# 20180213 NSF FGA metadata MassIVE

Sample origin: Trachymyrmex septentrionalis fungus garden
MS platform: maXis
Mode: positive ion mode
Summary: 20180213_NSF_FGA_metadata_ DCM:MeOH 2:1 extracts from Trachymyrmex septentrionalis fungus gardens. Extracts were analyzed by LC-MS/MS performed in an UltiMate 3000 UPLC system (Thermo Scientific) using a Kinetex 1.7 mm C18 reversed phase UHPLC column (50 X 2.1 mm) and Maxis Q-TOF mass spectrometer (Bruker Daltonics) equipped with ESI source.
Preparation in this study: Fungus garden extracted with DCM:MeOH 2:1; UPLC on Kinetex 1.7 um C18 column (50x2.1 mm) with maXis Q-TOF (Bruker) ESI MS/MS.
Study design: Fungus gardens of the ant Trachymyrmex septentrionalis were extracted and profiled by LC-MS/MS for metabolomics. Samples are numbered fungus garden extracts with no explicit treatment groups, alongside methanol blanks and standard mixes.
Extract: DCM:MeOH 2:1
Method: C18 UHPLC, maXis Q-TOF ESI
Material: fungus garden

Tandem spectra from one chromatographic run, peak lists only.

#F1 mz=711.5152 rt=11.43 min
- 191.0462 (20)
- 203.0244 (20)
- 265.8821 (21)
- 299.1464 (24)
- 377.3336 (20)
- 483.1942 (20)
- 509.0183 (20)
- 551.3310 (47)
- 640.0289 (20)
- 643.5320 (100)
- 644.5278 (40)
- 666.7676 (26)
- 691.4820 (21)
- 709.1533 (27)

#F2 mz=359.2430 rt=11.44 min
- 251.0658 (7)
- 263.9816 (5)
- 264.2125 (6)
- 359.2417 (100)

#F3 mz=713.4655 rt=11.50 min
- 202.9605 (13)
- 317.2031 (7)
- 365.1891 (9)
- 542.2270 (6)
- 567.3594 (12)
- 579.2358 (7)
- 608.3864 (9)
- 628.3549 (7)
- 633.9467 (8)
- 644.3809 (10)
- 679.5535 (6)
- 711.4186 (7)
- 711.5655 (7)
- 713.4653 (100)

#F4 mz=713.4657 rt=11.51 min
- 272.9246 (5)
- 279.1443 (6)
- 285.0050 (8)
- 303.2689 (10)
- 363.3436 (10)
- 431.1676 (7)
- 481.0071 (5)
- 587.5381 (5)
- 622.3015 (5)
- 644.5146 (12)
- 677.2950 (7)
- 690.3593 (5)
- 711.4288 (5)
- 713.4614 (100)

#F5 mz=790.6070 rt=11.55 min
- 134.0323 (15)
- 141.1318 (14)
- 184.0727 (12)
- 214.0535 (15)
- 420.2728 (14)
- 421.2632 (14)
- 489.3063 (12)
- 575.5072 (13)
- 652.0073 (15)
- 722.6247 (100)
- 723.6295 (47)
- 724.6359 (22)
- 763.8573 (16)
- 786.6539 (11)

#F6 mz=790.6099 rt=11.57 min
- 120.0888 (8)
- 158.9613 (6)
- 176.0319 (8)
- 184.0869 (6)
- 189.1628 (6)
- 384.2605 (4)
- 420.2646 (18)
- 421.2631 (4)
- 588.5985 (4)
- 722.6265 (100)
- 722.8785 (4)
- 723.6293 (45)
- 724.6423 (16)
- 724.7533 (5)

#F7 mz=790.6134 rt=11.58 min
- 176.0296 (5)
- 184.0692 (4)
- 200.1609 (5)
- 420.2664 (21)
- 421.2612 (4)
- 422.2712 (5)
- 722.6260 (100)
- 723.6365 (46)
- 724.6358 (17)
- 725.6282 (6)
- 748.9814 (4)
- 787.0145 (7)
- 788.6166 (4)
- 789.0892 (4)

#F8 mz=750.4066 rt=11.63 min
- 135.0780 (4)
- 184.0789 (4)
- 279.1765 (4)
- 290.9732 (4)
- 691.5148 (4)
- 705.5024 (7)
- 709.3790 (100)
- 709.4571 (5)
- 710.3781 (35)
- 711.3121 (5)
- 711.3821 (47)
- 712.3748 (15)
- 713.4921 (4)
- 714.4943 (4)

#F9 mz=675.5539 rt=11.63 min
- 216.0184 (12)
- 251.1758 (11)
- 290.2478 (9)
- 299.1509 (8)
- 334.1345 (14)
- 435.0722 (10)
- 524.1283 (11)
- 561.4147 (16)
- 562.4321 (10)
- 564.4434 (8)
- 672.5089 (6)
- 673.3875 (11)
- 673.5530 (22)
- 675.5452 (100)

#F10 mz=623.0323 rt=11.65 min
- 185.9531 (9)
- 289.9368 (13)
- 290.0032 (9)
- 351.9588 (8)
- 393.9781 (32)
- 395.9711 (18)
- 434.0030 (10)
- 455.9865 (19)
- 475.9917 (11)
- 477.9839 (22)
- 535.4627 (8)
- 540.0090 (56)
- 558.0218 (22)
- 623.0281 (100)

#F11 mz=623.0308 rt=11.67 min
- 271.9321 (10)
- 291.9335 (11)
- 310.9323 (11)
- 331.9599 (19)
- 393.9687 (32)
- 415.9646 (13)
- 455.9779 (11)
- 475.9913 (12)
- 477.9953 (26)
- 478.9898 (12)
- 540.0063 (100)
- 540.9995 (17)
- 558.0161 (22)
- 623.0292 (85)

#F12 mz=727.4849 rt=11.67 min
- 176.0671 (14)
- 205.1333 (15)
- 237.1685 (12)
- 269.1337 (13)
- 333.1860 (11)
- 339.1587 (13)
- 378.3302 (12)
- 468.3178 (18)
- 482.3015 (11)
- 685.3646 (17)
- 724.6606 (12)
- 725.1408 (13)
- 725.4628 (34)
- 727.4846 (100)

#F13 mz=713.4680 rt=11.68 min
- 118.9539 (4)
- 143.1057 (7)
- 191.1115 (6)
- 215.0532 (6)
- 237.1605 (5)
- 244.0954 (5)
- 267.1478 (5)
- 328.2064 (6)
- 442.2933 (6)
- 573.4823 (4)
- 665.4708 (5)
- 711.3655 (5)
- 711.4802 (5)
- 713.4667 (100)

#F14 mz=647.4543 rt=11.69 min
- 186.0205 (13)
- 243.9461 (13)
- 389.0147 (14)
- 403.2657 (17)
- 448.2984 (10)
- 457.5440 (13)
- 506.3503 (11)
- 516.8774 (13)
- 578.9788 (16)
- 644.4632 (35)
- 644.6183 (25)
- 644.9621 (100)
- 645.4062 (12)
- 645.4904 (35)

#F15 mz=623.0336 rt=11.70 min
- 287.9456 (10)
- 355.9599 (7)
- 393.9760 (17)
- 395.9583 (9)
- 415.9784 (8)
- 455.9895 (14)
- 476.0027 (33)
- 477.9917 (20)
- 478.9807 (8)
- 533.2852 (8)
- 540.0076 (63)
- 558.0178 (22)
- 558.1946 (7)
- 623.0286 (100)

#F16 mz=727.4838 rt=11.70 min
- 254.9871 (14)
- 327.1466 (6)
- 386.3354 (8)
- 411.1388 (9)
- 445.0124 (8)
- 550.2891 (8)
- 589.5590 (8)
- 659.5110 (7)
- 685.4350 (21)
- 705.0016 (8)
- 725.0291 (7)
- 725.4390 (12)
- 725.6700 (7)
- 727.4855 (100)

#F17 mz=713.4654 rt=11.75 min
- 175.0374 (8)
- 269.0135 (10)
- 348.9943 (11)
- 361.1255 (10)
- 365.1872 (9)
- 481.0149 (9)
- 496.2798 (11)
- 609.4005 (12)
- 628.3621 (9)
- 645.4846 (11)
- 647.5467 (9)
- 665.2916 (9)
- 711.2901 (8)
- 713.4619 (100)

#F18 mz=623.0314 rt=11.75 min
- 204.9723 (10)
- 230.9852 (10)
- 269.9296 (11)
- 353.9614 (10)
- 373.9688 (10)
- 393.9788 (12)
- 415.9687 (15)
- 475.9858 (17)
- 477.9982 (60)
- 478.9666 (17)
- 540.0132 (58)
- 540.9997 (16)
- 558.0137 (26)
- 623.0312 (100)

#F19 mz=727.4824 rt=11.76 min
- 337.0138 (4)
- 371.1978 (4)
- 422.1614 (5)
- 491.2794 (5)
- 561.4911 (5)
- 577.3267 (3)
- 627.5305 (4)
- 685.4362 (15)
- 687.0122 (4)
- 687.4396 (3)
- 725.3503 (5)
- 725.4621 (7)
- 725.5960 (3)
- 727.4760 (100)

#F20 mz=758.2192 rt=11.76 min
- 149.0443 (36)
- 167.0549 (46)
- 239.0919 (43)
- 281.0506 (100)
- 299.0663 (70)
- 300.0645 (31)
- 341.0217 (46)
- 344.9795 (40)
- 355.0699 (47)
- 356.0712 (40)
- 359.0269 (49)
- 415.0338 (31)
- 429.0857 (30)
- 503.1061 (29)

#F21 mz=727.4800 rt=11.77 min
- 222.1313 (3)
- 251.0519 (3)
- 301.1396 (3)
- 498.9993 (3)
- 509.3538 (3)
- 561.1455 (4)
- 566.4144 (5)
- 594.5438 (4)
- 685.4312 (4)
- 686.4398 (6)
- 724.6631 (7)
- 725.1286 (4)
- 725.4717 (9)
- 727.4837 (100)

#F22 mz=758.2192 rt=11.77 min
- 149.0428 (34)
- 167.0529 (28)
- 207.0326 (36)
- 221.0894 (100)
- 239.0964 (35)
- 266.9986 (34)
- 281.0525 (73)
- 299.0607 (78)
- 300.0509 (38)
- 355.0687 (54)
- 359.0292 (54)
- 415.0434 (35)
- 416.0355 (43)
- 503.0970 (29)

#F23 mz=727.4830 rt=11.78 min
- 117.9614 (4)
- 220.0667 (3)
- 301.2154 (3)
- 302.1614 (3)
- 315.1589 (3)
- 497.9785 (3)
- 536.8626 (3)
- 582.9794 (4)
- 685.4366 (5)
- 686.4410 (3)
- 686.4750 (4)
- 725.4039 (6)
- 725.4737 (5)
- 727.4847 (100)

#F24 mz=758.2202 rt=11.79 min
- 164.0114 (18)
- 221.0868 (24)
- 225.0407 (27)
- 239.0988 (24)
- 281.0528 (40)
- 299.0597 (100)
- 301.0593 (19)
- 341.0139 (29)
- 359.0287 (44)
- 360.0265 (17)
- 415.0426 (28)
- 429.0934 (33)
- 503.1071 (18)
- 504.0986 (17)

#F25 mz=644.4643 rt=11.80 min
- 123.9513 (9)
- 190.9192 (10)
- 197.0343 (10)
- 200.9613 (10)
- 224.9589 (9)
- 298.2784 (13)
- 385.3376 (7)
- 467.2781 (9)
- 551.4287 (11)
- 561.0088 (7)
- 563.9245 (7)
- 579.3135 (9)
- 640.8998 (10)
- 644.4701 (100)

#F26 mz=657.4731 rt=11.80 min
- 217.0385 (18)
- 243.2074 (11)
- 279.9817 (10)
- 386.8850 (16)
- 398.3137 (9)
- 423.1142 (9)
- 450.2342 (10)
- 520.3946 (16)
- 579.0204 (15)
- 587.5414 (8)
- 587.9738 (7)
- 589.0909 (8)
- 601.0785 (9)
- 657.4704 (100)

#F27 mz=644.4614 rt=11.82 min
- 158.9768 (13)
- 175.0336 (11)
- 207.0505 (8)
- 388.3564 (8)
- 507.0022 (9)
- 511.1647 (11)
- 512.1793 (8)
- 525.3683 (9)
- 576.9597 (10)
- 577.4192 (7)
- 640.8990 (7)
- 641.4174 (7)
- 641.4838 (8)
- 644.4628 (100)

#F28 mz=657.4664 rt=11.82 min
- 111.1254 (10)
- 148.9599 (9)
- 259.1226 (6)
- 287.9937 (6)
- 357.0246 (7)
- 361.3315 (6)
- 373.1010 (12)
- 376.2662 (6)
- 422.0607 (9)
- 425.0103 (8)
- 450.9861 (8)
- 486.9820 (6)
- 617.0311 (8)
- 657.4715 (100)

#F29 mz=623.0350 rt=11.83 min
- 291.9523 (15)
- 393.9748 (16)
- 394.9790 (15)
- 413.9777 (43)
- 415.9739 (23)
- 455.9895 (31)
- 457.9745 (19)
- 475.9954 (52)
- 477.9838 (26)
- 540.0026 (88)
- 541.0213 (18)
- 558.0132 (18)
- 621.4399 (24)
- 623.0357 (100)

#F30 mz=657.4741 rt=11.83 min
- 180.9781 (9)
- 182.9157 (9)
- 219.1160 (9)
- 287.0084 (8)
- 389.2488 (15)
- 502.3019 (8)
- 511.9878 (7)
- 516.8647 (11)
- 517.3499 (10)
- 590.9821 (12)
- 615.8733 (8)
- 618.4739 (11)
- 654.4698 (9)
- 657.4805 (100)

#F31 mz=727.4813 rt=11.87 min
- 203.0314 (1)
- 204.0546 (2)
- 319.1145 (1)
- 359.2387 (1)
- 439.0079 (1)
- 445.3214 (1)
- 526.9764 (1)
- 685.4411 (2)
- 686.4545 (1)
- 686.5381 (1)
- 705.4610 (2)
- 706.4952 (2)
- 725.4644 (4)
- 727.4781 (100)

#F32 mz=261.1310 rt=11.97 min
- 117.9596 (11)
- 155.0795 (13)
- 167.0728 (11)
- 189.0923 (4)
- 193.1259 (13)
- 261.1291 (100)

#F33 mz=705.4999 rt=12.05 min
- 115.9633 (25)
- 226.0950 (14)
- 286.0174 (13)
- 323.0221 (13)
- 327.0763 (34)
- 328.0833 (16)
- 384.9783 (18)
- 453.2312 (31)
- 515.0049 (17)
- 579.2917 (14)
- 579.3695 (81)
- 580.3530 (13)
- 661.3542 (13)
- 705.4946 (100)

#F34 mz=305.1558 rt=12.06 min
- 120.0864 (4)
- 212.2364 (11)
- 248.1584 (5)
- 305.1562 (100)

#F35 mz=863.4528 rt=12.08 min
- 226.9513 (18)
- 265.0923 (11)
- 522.9572 (11)
- 567.2107 (9)
- 603.1113 (8)
- 727.4799 (100)
- 728.4941 (31)
- 729.4849 (17)
- 773.4996 (8)
- 797.3412 (10)
- 851.1886 (9)
- 860.5421 (8)
- 860.9006 (14)
- 861.6680 (12)

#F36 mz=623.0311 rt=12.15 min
- 287.9394 (14)
- 331.9490 (25)
- 351.9575 (18)
- 373.9672 (10)
- 393.9720 (31)
- 413.9783 (13)
- 415.9696 (23)
- 455.9935 (19)
- 475.9939 (20)
- 477.9922 (51)
- 540.0052 (78)
- 541.0027 (30)
- 558.0181 (30)
- 623.0319 (100)

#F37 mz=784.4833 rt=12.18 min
- 121.1024 (5)
- 125.1244 (4)
- 167.9808 (7)
- 184.0718 (100)
- 208.9942 (6)
- 325.2111 (12)
- 483.2800 (5)
- 504.2508 (13)
- 505.2567 (5)
- 575.5071 (14)
- 603.5296 (5)
- 727.4874 (6)
- 739.4227 (5)
- 784.4816 (46)

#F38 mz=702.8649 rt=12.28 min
- 158.9623 (30)
- 179.1484 (11)
- 184.0701 (10)
- 207.9674 (10)
- 216.9262 (9)
- 226.9527 (100)
- 265.2367 (9)
- 327.0820 (16)
- 402.8127 (10)
- 496.5141 (14)
- 561.4924 (34)
- 579.3679 (12)
- 580.3401 (11)
- 675.7950 (12)

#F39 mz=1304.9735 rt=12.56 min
- 230.8931 (12)
- 509.7202 (7)
- 622.0117 (9)
- 683.9537 (21)
- 685.9534 (9)
- 701.8728 (10)
- 701.9548 (100)
- 702.9567 (10)
- 703.9609 (37)
- 711.9740 (24)
- 712.9669 (10)
- 713.9570 (18)
- 852.9215 (7)
- 1304.9720 (36)

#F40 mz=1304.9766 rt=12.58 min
- 377.8353 (8)
- 622.0215 (8)
- 683.9575 (15)
- 685.9595 (15)
- 701.9635 (100)
- 702.0388 (7)
- 702.9580 (21)
- 703.9601 (70)
- 705.9677 (14)
- 711.9553 (77)
- 712.9443 (7)
- 713.9579 (15)
- 714.9557 (10)
- 1304.9698 (65)

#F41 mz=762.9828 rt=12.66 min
- 125.9868 (8)
- 230.8922 (8)
- 455.9817 (9)
- 477.9839 (10)
- 540.0153 (24)
- 602.0174 (44)
- 677.9676 (100)
- 678.9634 (20)
- 695.9780 (34)
- 701.9549 (8)
- 705.9887 (8)
- 721.9512 (49)
- 722.9743 (8)
- 739.9689 (23)

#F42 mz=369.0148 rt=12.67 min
- 160.9663 (69)
- 186.9072 (73)
- 204.8627 (91)
- 229.9201 (73)
- 234.8805 (75)
- 241.9034 (89)
- 248.8645 (98)
- 271.9344 (81)
- 280.9443 (73)
- 310.0025 (93)
- 310.9798 (95)
- 311.9448 (65)
- 318.9940 (100)
- 335.1667 (70)

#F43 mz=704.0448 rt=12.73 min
- 247.0729 (20)
- 309.8671 (16)
- 350.9639 (16)
- 414.7773 (17)
- 506.7072 (13)
- 540.0037 (18)
- 551.7394 (13)
- 586.6823 (17)
- 601.9357 (14)
- 602.0549 (18)
- 622.0433 (19)
- 644.0148 (100)
- 645.0156 (23)
- 699.1777 (17)

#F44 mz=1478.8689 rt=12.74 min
- 158.9686 (12)
- 622.0304 (54)
- 705.9995 (10)
- 721.9606 (29)
- 722.0124 (21)
- 729.9370 (11)
- 739.9661 (100)
- 815.5615 (13)
- 857.8513 (13)
- 875.8742 (16)
- 879.8588 (14)
- 885.8952 (11)
- 892.0938 (12)
- 1030.8712 (13)

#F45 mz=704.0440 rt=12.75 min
- 156.8884 (9)
- 214.9124 (12)
- 220.8550 (9)
- 278.9003 (9)
- 358.8482 (9)
- 360.8451 (9)
- 381.8106 (9)
- 433.0905 (10)
- 540.0219 (9)
- 603.0070 (10)
- 622.0177 (13)
- 644.0117 (100)
- 644.9846 (9)
- 679.9915 (9)

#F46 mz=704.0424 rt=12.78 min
- 150.9347 (12)
- 280.9009 (15)
- 320.8303 (13)
- 328.9976 (10)
- 399.8043 (13)
- 420.7229 (15)
- 434.9874 (12)
- 443.7562 (13)
- 474.6583 (12)
- 572.6724 (14)
- 602.0343 (15)
- 622.0277 (29)
- 644.0173 (100)
- 659.9676 (19)

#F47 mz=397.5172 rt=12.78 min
- 113.9643 (26)
- 115.9596 (100)
- 133.9694 (66)
- 220.8646 (10)
- 277.9699 (24)
- 286.9742 (23)
- 287.9744 (12)
- 298.9746 (12)
- 307.9778 (10)
- 317.9813 (11)
- 328.9720 (11)
- 373.9630 (9)
- 375.9620 (14)
- 395.9681 (9)

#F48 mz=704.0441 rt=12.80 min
- 190.9904 (7)
- 214.9005 (9)
- 276.8421 (8)
- 368.8470 (7)
- 470.7386 (11)
- 489.9421 (7)
- 567.6752 (8)
- 595.8728 (10)
- 602.0242 (13)
- 614.0502 (10)
- 622.0236 (15)
- 643.8947 (7)
- 644.0117 (100)
- 645.0131 (7)

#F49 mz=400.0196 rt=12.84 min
- 113.9605 (10)
- 115.9591 (100)
- 116.9617 (9)
- 133.9716 (40)
- 298.9645 (14)
- 308.9821 (12)
- 311.9445 (13)
- 331.9526 (14)
- 355.9496 (15)
- 373.9591 (11)
- 393.9803 (9)
- 395.9647 (10)
- 396.9527 (11)
- 397.9635 (13)

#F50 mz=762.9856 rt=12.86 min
- 455.9860 (21)
- 540.0068 (30)
- 602.0197 (71)
- 675.9639 (12)
- 677.9666 (100)
- 678.9665 (24)
- 693.9559 (14)
- 695.9684 (39)
- 696.9770 (18)
- 705.9801 (21)
- 721.9482 (37)
- 722.9671 (19)
- 739.9758 (16)
- 740.9650 (26)

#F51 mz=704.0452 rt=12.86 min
- 246.9755 (8)
- 248.9062 (8)
- 283.8533 (12)
- 524.6952 (12)
- 532.7869 (10)
- 552.2273 (11)
- 556.6238 (8)
- 569.8378 (10)
- 571.9590 (9)
- 602.0377 (42)
- 623.0297 (7)
- 644.0144 (100)
- 645.0135 (20)
- 648.6283 (9)

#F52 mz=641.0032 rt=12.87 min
- 397.8125 (8)
- 476.9920 (9)
- 510.6870 (13)
- 518.0184 (9)
- 528.6719 (13)
- 540.0214 (20)
- 542.0088 (9)
- 582.0242 (11)
- 590.7266 (16)
- 601.9255 (12)
- 602.0224 (100)
- 602.1860 (13)
- 638.0137 (11)
- 640.9973 (27)

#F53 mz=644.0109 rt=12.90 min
- 332.8237 (35)
- 351.0454 (31)
- 393.9873 (27)
- 413.0570 (27)
- 443.8026 (26)
- 476.1480 (25)
- 478.0616 (45)
- 518.0046 (29)
- 540.0115 (27)
- 562.0144 (25)
- 582.0388 (42)
- 602.0205 (100)
- 603.0173 (34)
- 639.9590 (31)

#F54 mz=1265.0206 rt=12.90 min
- 359.1324 (8)
- 465.8132 (8)
- 589.8748 (10)
- 597.7183 (9)
- 608.6375 (11)
- 622.0245 (15)
- 644.0127 (100)
- 644.0930 (13)
- 644.9946 (17)
- 645.0446 (12)
- 711.9238 (9)
- 730.1495 (7)
- 766.0350 (10)
- 1082.4186 (10)

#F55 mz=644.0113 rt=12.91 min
- 230.8870 (15)
- 393.9655 (13)
- 428.8538 (12)
- 434.3851 (16)
- 445.8151 (11)
- 461.1945 (13)
- 477.9775 (16)
- 498.7465 (18)
- 519.9981 (11)
- 540.0258 (14)
- 597.9531 (14)
- 602.0248 (50)
- 641.0068 (15)
- 644.0168 (100)

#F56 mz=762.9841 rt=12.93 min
- 186.9010 (10)
- 457.9820 (10)
- 602.0267 (40)
- 602.0826 (13)
- 603.0412 (10)
- 637.9447 (10)
- 655.9793 (8)
- 675.9637 (9)
- 677.9647 (100)
- 678.9670 (27)
- 695.9766 (41)
- 721.9659 (57)
- 722.9454 (11)
- 739.9698 (15)

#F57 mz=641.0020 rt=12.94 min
- 265.8750 (19)
- 444.7724 (16)
- 453.9112 (15)
- 456.9181 (8)
- 498.0117 (15)
- 503.2230 (14)
- 507.7892 (12)
- 540.0139 (15)
- 555.8171 (13)
- 566.0492 (17)
- 602.0248 (100)
- 603.0464 (12)
- 603.9940 (14)
- 622.0213 (19)

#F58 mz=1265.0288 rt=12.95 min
- 226.9536 (4)
- 537.0206 (4)
- 545.1688 (4)
- 622.0273 (15)
- 641.2209 (6)
- 644.0207 (100)
- 645.0078 (26)
- 730.9497 (4)
- 771.8131 (4)
- 851.9084 (7)
- 956.5533 (4)
- 963.0201 (4)
- 1099.2976 (6)
- 1141.8888 (4)

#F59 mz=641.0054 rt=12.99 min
- 220.9438 (24)
- 264.8692 (15)
- 351.0863 (15)
- 369.7727 (15)
- 455.9901 (16)
- 477.9761 (13)
- 537.9991 (23)
- 562.0179 (15)
- 582.0253 (18)
- 602.0245 (100)
- 603.0302 (28)
- 604.0356 (20)
- 622.0178 (21)
- 630.9948 (16)

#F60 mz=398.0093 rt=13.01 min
- 115.9572 (72)
- 117.9788 (17)
- 133.9701 (100)
- 247.9319 (23)
- 256.9706 (24)
- 269.9387 (18)
- 271.9348 (26)
- 274.9334 (17)
- 307.9621 (21)
- 309.9555 (24)
- 353.9525 (32)
- 373.9729 (19)
- 393.9753 (31)
- 395.9566 (24)

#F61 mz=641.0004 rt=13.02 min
- 202.8888 (11)
- 290.9376 (13)
- 348.6514 (8)
- 472.7123 (12)
- 496.7880 (8)
- 513.7828 (11)
- 519.9974 (12)
- 520.8531 (14)
- 540.6373 (8)
- 601.9656 (15)
- 602.0255 (100)
- 603.0330 (10)
- 619.9576 (10)
- 640.9966 (33)

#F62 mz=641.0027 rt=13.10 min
- 124.0013 (26)
- 327.9489 (20)
- 431.1115 (18)
- 455.7208 (23)
- 477.9748 (18)
- 536.9785 (19)
- 538.0122 (19)
- 540.0046 (25)
- 540.0492 (23)
- 602.0223 (100)
- 602.1486 (17)
- 619.9904 (22)
- 631.0042 (30)
- 637.9805 (28)

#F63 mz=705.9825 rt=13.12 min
- 131.9845 (9)
- 190.9979 (5)
- 537.9479 (6)
- 582.0026 (11)
- 584.0033 (8)
- 602.0399 (17)
- 644.0139 (100)
- 644.9996 (9)
- 645.0422 (9)
- 685.9606 (18)
- 705.9912 (19)

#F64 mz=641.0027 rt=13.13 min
- 363.8796 (8)
- 416.9316 (6)
- 468.3392 (11)
- 540.0016 (7)
- 540.9910 (7)
- 581.9625 (8)
- 582.0136 (13)
- 583.0251 (7)
- 602.0237 (100)
- 602.9408 (9)
- 603.0296 (11)
- 622.0378 (7)
- 623.0258 (7)
- 640.9988 (27)

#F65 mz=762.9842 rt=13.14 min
- 185.9444 (10)
- 242.9303 (12)
- 259.0699 (10)
- 269.9947 (11)
- 539.9980 (21)
- 602.0155 (39)
- 603.0226 (15)
- 677.9650 (100)
- 678.9633 (12)
- 693.9608 (16)
- 695.9805 (41)
- 719.9781 (12)
- 721.9508 (99)
- 739.9594 (22)

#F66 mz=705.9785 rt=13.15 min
- 188.9371 (19)
- 292.0107 (10)
- 427.7705 (10)
- 497.9721 (14)
- 501.7427 (9)
- 558.7268 (12)
- 602.0175 (48)
- 616.6784 (10)
- 622.0389 (20)
- 644.0067 (100)
- 644.9316 (11)
- 645.0260 (23)
- 685.9846 (13)
- 705.9854 (42)

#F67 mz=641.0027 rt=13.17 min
- 320.9808 (8)
- 339.0055 (7)
- 435.9924 (12)
- 455.9834 (7)
- 477.9870 (9)
- 522.0078 (9)
- 540.0219 (7)
- 540.9819 (9)
- 562.0430 (12)
- 582.0240 (10)
- 602.0247 (100)
- 603.0597 (8)
- 619.9582 (11)
- 640.9991 (22)

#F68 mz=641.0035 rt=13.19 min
- 214.9115 (19)
- 216.9892 (12)
- 319.9905 (23)
- 393.9739 (22)
- 496.9919 (18)
- 524.1093 (13)
- 537.6653 (11)
- 539.9899 (22)
- 555.0739 (13)
- 592.0464 (20)
- 602.0364 (100)
- 603.0324 (63)
- 607.8834 (13)
- 641.0032 (52)

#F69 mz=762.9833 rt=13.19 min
- 269.9385 (10)
- 341.9095 (10)
- 475.9835 (10)
- 477.9872 (10)
- 539.9909 (19)
- 556.7401 (11)
- 582.0214 (11)
- 677.9660 (100)
- 678.9700 (25)
- 695.9778 (43)
- 698.0035 (14)
- 721.9487 (63)
- 722.9457 (22)
- 739.9579 (29)

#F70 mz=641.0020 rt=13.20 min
- 159.0148 (14)
- 308.9911 (10)
- 339.0025 (11)
- 339.9901 (8)
- 474.7857 (8)
- 477.9805 (7)
- 488.7963 (10)
- 518.7372 (8)
- 540.0081 (8)
- 582.0289 (8)
- 584.0359 (9)
- 602.0234 (100)
- 603.0240 (18)
- 605.6552 (8)

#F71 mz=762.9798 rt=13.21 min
- 455.9864 (17)
- 457.9694 (18)
- 540.0065 (26)
- 570.9528 (20)
- 602.0186 (61)
- 644.0069 (15)
- 677.9727 (100)
- 678.9653 (27)
- 695.9747 (73)
- 697.9860 (16)
- 705.9919 (16)
- 721.9492 (69)
- 722.9689 (39)
- 739.9598 (46)

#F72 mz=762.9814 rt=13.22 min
- 393.9727 (12)
- 404.4729 (11)
- 520.0055 (12)
- 540.0153 (15)
- 602.0277 (25)
- 622.0265 (20)
- 677.9643 (100)
- 693.9741 (12)
- 695.9720 (66)
- 705.9730 (17)
- 719.9554 (14)
- 721.9500 (64)
- 722.9648 (18)
- 739.9553 (38)

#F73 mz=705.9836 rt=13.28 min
- 186.9695 (11)
- 516.9481 (16)
- 518.0025 (15)
- 570.7844 (12)
- 601.9587 (14)
- 602.0192 (42)
- 622.0217 (14)
- 632.9908 (12)
- 639.9802 (15)
- 644.0156 (71)
- 645.0331 (14)
- 665.9608 (17)
- 685.9630 (18)
- 705.9908 (100)

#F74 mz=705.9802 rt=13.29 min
- 204.9732 (9)
- 536.6168 (17)
- 582.0120 (16)
- 583.0066 (13)
- 601.9772 (10)
- 602.0201 (23)
- 622.0157 (15)
- 639.9272 (9)
- 640.9860 (10)
- 643.2077 (12)
- 644.0040 (61)
- 644.3978 (10)
- 685.9062 (11)
- 705.9814 (100)

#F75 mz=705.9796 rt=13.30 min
- 340.4120 (15)
- 378.0285 (13)
- 478.0119 (13)
- 540.0159 (12)
- 572.5598 (10)
- 599.9560 (15)
- 602.0370 (28)
- 603.0474 (13)
- 622.0255 (16)
- 644.0087 (100)
- 645.0170 (24)
- 657.9792 (9)
- 685.9763 (10)
- 705.9854 (66)

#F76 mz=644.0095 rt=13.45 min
- 269.9342 (7)
- 309.9265 (9)
- 374.9597 (6)
- 395.0465 (8)
- 466.9721 (11)
- 479.9879 (7)
- 520.0126 (6)
- 538.0071 (8)
- 548.1695 (7)
- 602.0137 (18)
- 602.0998 (7)
- 603.0544 (9)
- 619.9658 (8)
- 644.0087 (100)

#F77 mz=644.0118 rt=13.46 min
- 250.9096 (10)
- 287.8077 (11)
- 391.9734 (9)
- 402.8707 (12)
- 456.7724 (10)
- 460.9832 (10)
- 506.7592 (11)
- 519.9761 (11)
- 523.1064 (10)
- 539.9865 (11)
- 541.0108 (12)
- 599.9515 (9)
- 602.0201 (54)
- 644.0136 (100)

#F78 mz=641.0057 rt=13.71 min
- 414.3137 (5)
- 518.0192 (7)
- 521.0034 (6)
- 539.9272 (5)
- 540.6793 (8)
- 542.0326 (5)
- 555.9691 (7)
- 581.9919 (10)
- 582.0744 (8)
- 602.0263 (100)
- 602.1744 (7)
- 603.0229 (9)
- 622.0786 (5)
- 641.0038 (24)

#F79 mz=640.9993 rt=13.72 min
- 180.9546 (12)
- 186.9631 (12)
- 316.1664 (11)
- 318.0125 (16)
- 352.0321 (14)
- 371.9794 (10)
- 455.9858 (15)
- 537.9898 (12)
- 546.7497 (14)
- 582.0057 (26)
- 600.9454 (14)
- 602.0215 (100)
- 603.0311 (16)
- 622.0091 (13)

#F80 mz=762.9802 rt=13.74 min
- 140.0636 (15)
- 268.8436 (21)
- 420.8257 (16)
- 540.0202 (14)
- 595.9210 (14)
- 644.0175 (26)
- 677.9636 (92)
- 678.9783 (20)
- 685.0425 (17)
- 695.9677 (18)
- 705.9913 (15)
- 721.9553 (100)
- 723.9645 (22)
- 739.9543 (18)

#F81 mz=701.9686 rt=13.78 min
- 202.9403 (13)
- 373.9585 (13)
- 412.7606 (11)
- 518.0123 (19)
- 525.7842 (11)
- 549.9660 (9)
- 579.9716 (9)
- 583.9665 (8)
- 602.0220 (22)
- 622.0244 (24)
- 644.0040 (100)
- 645.0179 (13)
- 685.9297 (14)
- 685.9813 (12)

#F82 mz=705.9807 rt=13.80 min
- 519.0440 (14)
- 555.9475 (14)
- 575.9382 (15)
- 582.0186 (19)
- 586.9968 (16)
- 602.0187 (84)
- 602.1248 (17)
- 603.0269 (28)
- 644.0049 (100)
- 645.0325 (30)
- 665.9565 (17)
- 685.9909 (24)
- 686.2828 (16)
- 705.9734 (76)

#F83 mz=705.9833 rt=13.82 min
- 125.0274 (13)
- 270.9268 (14)
- 451.8094 (10)
- 468.7578 (9)
- 476.9763 (16)
- 562.0270 (10)
- 582.0217 (11)
- 602.0222 (55)
- 640.0166 (9)
- 644.0053 (100)
- 645.0174 (32)
- 657.9524 (9)
- 685.9615 (13)
- 705.9733 (89)

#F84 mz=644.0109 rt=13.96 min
- 169.0207 (9)
- 288.9326 (7)
- 353.0077 (8)
- 393.9843 (11)
- 444.8380 (7)
- 454.0115 (18)
- 496.9700 (10)
- 518.0081 (23)
- 544.9854 (8)
- 562.0064 (9)
- 582.0019 (7)
- 602.0192 (46)
- 622.0117 (7)
- 644.0084 (100)

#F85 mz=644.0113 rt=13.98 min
- 187.9469 (14)
- 206.9383 (14)
- 290.9558 (10)
- 415.9721 (11)
- 455.9860 (11)
- 468.9800 (11)
- 518.0032 (18)
- 538.0163 (12)
- 602.0146 (68)
- 603.0302 (32)
- 604.0342 (11)
- 637.9966 (13)
- 641.0042 (12)
- 644.0059 (100)

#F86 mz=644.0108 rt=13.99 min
- 120.0046 (11)
- 140.0706 (15)
- 431.9093 (13)
- 562.0190 (11)
- 582.0448 (12)
- 601.8976 (10)
- 602.0225 (66)
- 602.1284 (11)
- 603.0260 (10)
- 603.0859 (10)
- 619.9861 (10)
- 637.9641 (14)
- 639.9779 (14)
- 644.0145 (100)

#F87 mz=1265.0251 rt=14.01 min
- 467.1291 (16)
- 519.1475 (12)
- 563.5292 (11)
- 607.5882 (5)
- 626.9788 (6)
- 643.9600 (8)
- 644.0125 (100)
- 644.1129 (17)
- 645.0112 (26)
- 645.9998 (5)
- 882.3038 (5)
- 988.6293 (6)
- 1076.3707 (13)
- 1118.5188 (8)
